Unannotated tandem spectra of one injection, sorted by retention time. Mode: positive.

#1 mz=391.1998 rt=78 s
84.017 28
86.068 34
102.030 37
116.046 54
127.019 31
128.083 33
132.078 29
150.071 69
164.087 167
170.061 57
170.098 31
182.100 49
184.078 30
194.101 58
197.112 30
198.095 55
210.095 39
212.111 148
213.118 34
216.107 78
229.139 64
230.123 999
231.125 84
242.090 66
248.137 60
258.119 30
307.153 305
308.156 60
309.171 164
337.165 47
339.181 29
355.178 278
356.185 31
357.190 49
373.188 42
375.201 26

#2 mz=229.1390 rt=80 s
65.006 37
69.041 54
70.036 639
71.039 43
72.052 231
84.055 51
86.069 413
95.021 42
107.023 44
110.044 46
116.046 999
139.029 48
140.025 114
151.065 43
152.051 69
152.996 39
158.046 39
193.085 51
196.089 37

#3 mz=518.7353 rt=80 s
70.037 50
86.069 85
120.057 80
129.043 75
129.080 130
154.118 38
157.077 42
162.059 45
172.046 40
185.072 97
186.070 102
186.104 55
201.106 52
203.084 999
204.088 129
209.148 557
210.058 39
210.150 40
229.080 80
229.137 43
230.125 49
244.112 37
252.191 49
255.098 37
267.083 48
283.131 60
286.106 41
290.125 55
299.159 38
305.114 45
320.139 37
330.178 37
357.144 52
381.136 41
397.175 49
517.232 38

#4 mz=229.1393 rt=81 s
70.035 277
72.052 67
84.054 74
86.070 193
95.021 115
109.003 49
112.061 66
115.032 47
116.046 999
117.051 95
123.019 50
124.999 100
127.008 71
140.026 368
152.047 67
179.050 51
215.040 56

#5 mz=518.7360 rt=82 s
70.037 66
87.028 44
101.044 41
120.057 96
129.044 108
129.078 170
141.043 42
154.112 42
155.059 44
171.092 95
172.054 49
182.062 39
185.078 52
186.069 59
186.106 87
201.108 74
203.085 999
204.089 99
209.148 735
229.079 49
230.083 42
235.094 55
252.194 55
255.096 54
263.080 38
267.123 37
272.109 68
290.122 132
301.119 50
321.138 41
340.113 46
351.133 50
448.214 41
468.239 42
512.202 48
516.264 44

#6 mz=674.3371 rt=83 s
100.049 13
154.065 5
180.047 11
198.059 100
199.060 8
215.086 10
256.078 5
273.105 8
288.109 6
300.109 12
314.160 11
372.177 10
387.142 37
388.147 8
397.131 16
425.121 6
470.181 15
481.154 16
486.222 7
498.179 53
499.183 10
553.230 5
569.253 12
597.254 20
598.256 11
602.315 11
656.325 35
657.331 14
674.337 999

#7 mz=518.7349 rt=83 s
70.036 120
86.067 57
101.045 48
107.024 100
129.043 89
129.081 147
136.054 102
157.080 47
173.073 48
185.073 95
186.085 63
186.106 109
203.086 999
204.088 142
209.148 488
215.087 49
228.118 55
237.076 47
242.097 46
249.107 61
283.132 94
295.097 49
300.120 51
316.103 49
330.222 57
332.119 64
397.162 68
414.202 49
426.163 64
436.212 57
459.202 50
467.197 67
467.235 55
478.238 53
484.216 57
501.231 53

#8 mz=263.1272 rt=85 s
70.036 167
84.053 118
86.070 130
91.027 63
110.046 88
118.041 295
120.057 557
126.027 52
130.045 148
132.057 205
142.044 234
143.050 132
144.059 350
146.038 999
147.042 126
154.114 60
157.055 55
158.069 68
159.071 219
169.055 66
170.043 267
170.103 56
171.044 116
171.075 83
172.061 55
188.052 948
189.058 172
189.087 57
242.067 55

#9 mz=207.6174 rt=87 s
79.025 39
83.023 27
84.054 162
85.056 31
86.070 221
91.028 48
93.043 47
95.034 62
95.061 43
96.053 28
97.014 27
107.023 856
107.061 72
108.058 28
111.030 120
121.015 238
121.043 42
121.062 28
121.078 40
123.067 51
125.082 30
127.101 66
136.054 59
137.083 40
139.027 92
139.100 30
144.058 33
147.022 68
149.071 25
153.044 251
154.113 999
155.117 79
160.055 35
164.048 30
198.106 59
204.120 27

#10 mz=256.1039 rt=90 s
91.027 93
104.024 130
109.038 166
119.024 93
121.039 55
128.046 83
132.021 351
135.023 96
136.016 71
136.055 383
137.038 199
138.034 60
147.022 75
147.045 69
154.039 115
157.019 60
164.026 74
164.051 282
165.035 92
165.057 117
166.030 88
167.048 148
175.018 61
179.051 999
180.054 229
181.031 70
181.056 215
182.038 277
192.022 226
192.086 98
193.068 182
196.078 682
197.063 849
198.068 150
207.050 170
210.093 67

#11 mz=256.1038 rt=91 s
70.036 59
91.027 132
100.050 52
104.025 53
105.043 63
120.056 72
121.029 77
132.021 428
135.022 74
136.053 231
137.038 208
138.046 119
147.022 68
149.003 60
151.056 138
154.041 99
164.026 84
164.050 437
165.031 73
165.058 183
166.034 74
167.012 74
167.050 135
169.065 123
179.051 999
180.054 184
181.061 110
182.040 204
183.044 56
192.023 112
193.070 295
196.078 554
197.063 819
198.066 61
207.047 127
210.092 67

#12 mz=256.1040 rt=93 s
91.028 74
104.024 167
109.038 65
119.026 93
121.028 72
123.022 69
132.022 414
133.027 64
136.053 479
137.038 149
138.043 148
147.047 160
151.053 87
154.041 163
164.026 170
164.051 438
165.034 82
165.056 114
166.030 128
167.014 127
167.051 172
169.067 240
178.066 70
179.051 999
180.055 130
181.031 94
181.056 96
182.039 309
183.044 75
192.024 187
193.068 342
196.079 728
197.063 918
198.066 108
207.048 152
210.096 179

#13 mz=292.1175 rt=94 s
70.036 54
72.052 28
84.053 43
91.028 57
98.950 26
103.028 29
110.045 39
115.025 27
118.045 31
120.057 103
129.078 55
130.041 62
132.057 127
136.055 132
140.008 36
144.017 26
144.059 108
146.038 472
147.043 62
158.065 36
159.070 91
169.058 32
170.041 82
174.033 28
175.101 39
183.074 35
186.075 43
188.052 999
189.055 94
205.082 71
214.066 39
217.034 31
221.149 98
227.091 44
255.155 29
274.123 26

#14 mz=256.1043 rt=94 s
91.028 164
104.025 119
109.041 104
119.025 133
121.038 94
132.021 480
133.026 80
135.020 91
136.054 318
137.036 173
138.045 224
147.022 106
147.047 285
149.037 90
150.039 82
151.054 204
154.042 189
163.019 93
164.028 96
164.051 471
165.034 166
166.030 107
167.050 175
169.067 156
179.051 983
180.054 97
181.055 134
182.040 321
192.025 138
193.069 618
194.073 134
195.078 86
196.080 755
197.064 999
207.049 188
210.097 184

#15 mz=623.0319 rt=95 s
269.924 42
289.930 42
331.942 81
351.953 44
373.955 39
393.964 171
413.970 104
415.967 67
455.982 142
457.978 50
475.989 155
477.985 265
540.004 700
541.007 79
558.014 237
559.023 40
623.031 999

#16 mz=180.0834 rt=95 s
84.054 105
91.027 126
93.043 156
103.029 672
104.030 48
106.042 44
120.057 999
121.042 69

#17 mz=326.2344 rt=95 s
70.036 30
84.016 26
84.053 21
86.070 50
95.034 467
96.041 27
110.048 26
126.004 21
136.053 42
154.039 22
179.135 62
180.051 39
181.033 24
197.065 53
213.108 30
223.164 999
224.170 115
225.174 24
282.243 176
283.244 23

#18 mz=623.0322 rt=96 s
289.929 69
290.920 42
291.926 47
331.943 105
351.953 53
353.947 55
373.955 49
393.963 213
395.959 60
413.970 114
415.964 126
455.982 181
457.977 69
475.992 175
477.985 300
540.003 893
541.006 112
558.016 253
623.032 999

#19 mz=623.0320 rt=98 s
331.943 66
351.951 64
393.962 176
413.971 91
415.967 113
455.981 165
457.979 51
475.990 135
477.984 313
478.982 40
540.003 861
541.006 86
558.016 241
559.016 40
623.031 999

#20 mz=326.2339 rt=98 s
70.033 21
86.069 29
95.034 703
96.037 38
100.052 24
110.046 30
112.066 29
120.057 41
121.016 23
136.052 53
165.057 30
179.050 22
179.134 40
181.029 26
197.064 57
198.061 27
199.066 23
213.107 28
221.146 24
223.165 999
224.168 138
225.171 36
229.139 86
230.143 27
239.161 60
262.104 26
267.157 31
274.160 24
282.084 21
282.242 213
283.246 23

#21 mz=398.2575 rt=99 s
109.051 27
110.047 30
111.030 95
121.016 390
121.077 36
122.017 32
125.046 48
136.053 53
139.030 26
153.045 416
154.047 45
171.056 31
185.080 71
187.094 31
253.142 82
254.150 30
265.137 40
277.138 27
279.153 23
295.154 141
297.170 139
298.172 34
305.139 80
307.152 69
309.166 27
311.185 52
321.169 24
337.167 303
338.172 43
339.182 999
340.185 159
341.186 48
351.206 44
352.216 24
396.240 70
398.257 211

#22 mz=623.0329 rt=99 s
287.937 48
289.933 63
331.944 86
351.953 73
352.936 42
393.964 160
413.970 136
415.967 106
455.981 149
457.978 71
475.988 179
477.985 327
540.004 841
541.004 106
558.016 284
623.032 999

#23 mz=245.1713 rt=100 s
69.040 120
70.035 102
85.001 218
86.069 999
87.074 62
110.046 118
112.026 50
126.002 184
127.009 51
130.038 70
141.082 89
155.018 57
155.064 54
160.999 50
162.035 217
180.055 86
181.031 70
181.053 50
202.092 83
217.049 52
243.080 53

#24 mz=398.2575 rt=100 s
93.018 38
109.052 30
111.031 116
121.016 353
125.048 34
136.054 26
153.045 385
154.048 43
185.076 47
253.140 102
263.125 26
265.141 23
279.159 21
295.154 45
297.170 90
298.172 26
305.139 39
307.155 77
308.157 21
311.186 34
337.164 180
338.170 36
339.181 999
340.184 155
341.185 35
351.203 35
396.242 40
398.257 146

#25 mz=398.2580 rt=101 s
93.018 22
111.030 101
112.034 23
121.016 347
125.047 32
151.090 20
153.045 378
171.056 34
185.080 21
253.140 110
295.153 59
297.170 126
298.172 24
305.138 33
307.154 83
311.184 32
337.166 139
338.170 24
339.182 999
340.186 143
351.207 32
396.242 24
398.258 186

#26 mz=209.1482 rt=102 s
79.025 50
84.054 145
86.069 205
91.030 41
93.018 50
95.023 53
99.030 115
103.029 64
107.025 999
108.029 124
109.053 50
111.031 287
111.062 70
120.060 165
121.017 250
121.079 67
123.020 59
123.063 69
127.098 119
131.065 49
132.065 45
137.086 57
147.023 56
153.045 447
154.045 96
154.113 932
155.120 53
163.009 40
165.069 94
168.061 45
168.107 42
182.099 56
190.100 43

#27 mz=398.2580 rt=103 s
109.051 24
111.030 143
121.016 292
122.019 29
125.047 56
139.029 24
153.045 376
154.048 27
171.058 36
185.080 27
253.140 92
295.152 43
297.168 103
298.172 34
307.154 94
311.188 36
337.166 94
338.168 24
339.181 999
340.186 162
341.187 26
351.205 34
396.239 23
398.258 185

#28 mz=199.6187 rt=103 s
67.026 69
79.025 43
81.041 168
91.027 55
93.018 124
93.042 28
94.024 34
95.034 227
96.041 33
99.030 61
105.044 225
106.966 33
107.061 130
109.057 28
109.075 129
111.031 868
121.016 804
121.079 49
127.012 33
133.079 77
139.030 65
151.087 32
153.045 999
154.045 312
155.040 88
167.007 44
172.057 149
195.094 28
197.105 27

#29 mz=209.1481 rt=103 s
69.038 32
72.050 36
84.056 36
86.069 71
93.042 76
96.054 67
99.029 33
103.027 48
107.024 786
107.058 56
108.027 82
109.047 39
111.031 329
119.061 32
120.057 79
121.017 368
123.024 37
123.067 43
124.087 42
127.064 43
127.100 40
129.050 34
131.065 34
137.080 50
139.092 35
147.045 41
148.054 61
153.044 245
154.048 42
154.113 999
155.119 82
182.110 40
209.145 87

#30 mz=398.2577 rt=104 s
93.018 20
111.031 211
121.016 408
122.020 21
125.048 49
136.053 23
153.045 475
171.058 37
185.080 29
253.141 105
295.154 55
297.169 152
298.174 23
305.138 27
307.154 84
311.188 51
337.165 114
338.167 22
339.181 999
340.184 181
351.207 47
396.242 23
398.256 166

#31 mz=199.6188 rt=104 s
79.026 68
81.041 154
84.008 32
91.027 81
93.018 86
94.024 36
95.034 109
99.028 107
105.044 101
107.061 47
109.076 92
110.024 32
110.046 56
111.030 749
112.034 53
120.004 35
121.016 963
122.020 65
133.078 117
139.026 53
140.937 48
151.984 47
153.044 999
154.047 281
155.044 82
167.008 68
172.055 99
174.952 48
179.061 35
181.030 45

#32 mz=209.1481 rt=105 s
79.028 54
84.053 235
86.069 351
91.028 69
93.043 113
96.053 91
98.037 41
105.046 52
107.024 999
111.030 320
113.079 41
120.056 135
121.017 291
123.021 50
127.100 111
128.105 44
136.052 60
140.026 65
146.037 57
147.022 52
148.054 44
149.041 49
149.075 40
153.045 420
154.051 49
154.113 979
155.120 69
182.110 51

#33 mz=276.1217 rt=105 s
84.056 31
93.045 21
110.047 23
117.046 45
118.042 57
130.044 29
131.048 21
132.058 109
136.053 37
142.044 36
143.050 26
144.059 186
146.039 481
147.041 100
148.052 24
158.065 30
159.068 96
160.074 23
170.041 129
171.074 30
188.053 999
189.056 103
205.076 56
214.123 25
218.088 21

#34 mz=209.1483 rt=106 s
79.025 46
84.054 115
85.040 43
86.068 133
91.026 51
93.042 69
95.022 55
96.056 46
99.029 39
105.045 60
107.024 911
108.029 54
111.030 227
112.066 48
119.023 38
121.016 343
121.078 58
131.065 62
136.055 79
137.083 98
140.026 61
149.089 61
153.045 247
154.113 999
155.048 58
155.114 84
177.040 39
182.110 99
195.070 55

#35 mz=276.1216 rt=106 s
110.044 36
118.042 64
120.058 25
130.042 82
132.058 90
142.041 25
143.051 43
144.033 23
144.060 207
146.038 501
147.043 41
156.060 28
158.060 22
159.072 175
161.081 25
170.042 98
182.042 25
185.088 25
188.053 999
189.056 52
190.057 21
204.052 20
205.079 52
234.098 29
259.096 59

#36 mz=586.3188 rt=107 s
112.024 29
116.045 28
118.009 32
147.037 239
149.055 56
155.061 40
177.015 113
199.056 33
205.032 30
227.051 25
231.029 147
232.029 25
254.050 37
288.052 47
293.088 39
302.083 31
308.060 38
325.090 698
326.089 90
327.090 28
336.072 26
343.161 27
379.096 52
380.112 31
391.115 31
436.133 55
437.146 83
454.136 150
455.143 44
510.306 26
514.296 46
566.193 101
567.194 29
568.309 91
584.196 30
586.320 999

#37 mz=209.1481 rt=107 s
79.027 122
84.053 94
86.070 371
93.043 40
107.024 999
107.061 79
108.025 51
111.030 297
119.023 61
121.014 188
121.077 37
123.036 39
123.067 82
127.009 41
136.054 85
138.106 43
140.020 36
143.098 41
147.021 78
147.046 52
153.046 307
154.047 39
154.114 777
155.118 108
165.067 56
178.032 43
182.112 100

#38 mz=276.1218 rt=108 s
70.035 31
81.040 46
86.071 50
91.028 30
105.041 44
117.047 64
118.042 95
120.059 45
122.057 43
130.042 103
132.055 58
132.993 34
143.048 48
144.060 314
145.062 55
146.038 376
154.043 35
159.072 84
170.043 73
172.057 39
174.044 40
175.099 29
182.041 50
183.050 32
184.052 38
186.066 30
188.052 999
189.062 77
205.080 62
218.064 49
234.099 87
240.054 36

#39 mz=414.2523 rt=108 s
72.051 58
86.070 72
110.047 34
111.030 101
121.016 320
129.079 39
130.028 150
136.040 166
143.096 155
147.055 231
152.099 34
153.047 278
153.103 39
162.025 55
171.056 37
179.052 41
196.081 37
229.141 35
242.086 37
260.163 158
269.137 102
281.090 52
288.158 441
289.163 67
295.151 46
305.142 52
313.165 70
323.151 111
327.188 37
337.166 134
355.177 999
356.181 215
358.240 320
359.244 55
396.241 35
414.255 237

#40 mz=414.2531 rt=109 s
70.036 66
86.070 91
111.031 155
121.016 292
121.079 53
122.020 41
125.050 47
130.026 75
136.040 173
143.097 202
147.054 153
153.045 381
162.022 150
171.054 46
179.050 94
181.103 40
193.067 51
196.079 71
229.141 57
245.098 70
260.162 171
261.166 40
269.136 122
288.158 438
295.157 49
309.111 40
313.165 113
323.151 118
330.250 55
337.168 145
338.172 48
355.177 999
356.185 179
358.240 422
359.242 43
414.253 140

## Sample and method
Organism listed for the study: Several mushrooms species
Instrument: impact HD
Extract: methanol
Material: mushroom fruiting body tissue
Setting: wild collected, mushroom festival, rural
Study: Mount Pisgah Mushrooms 2019 Samples
MassIVE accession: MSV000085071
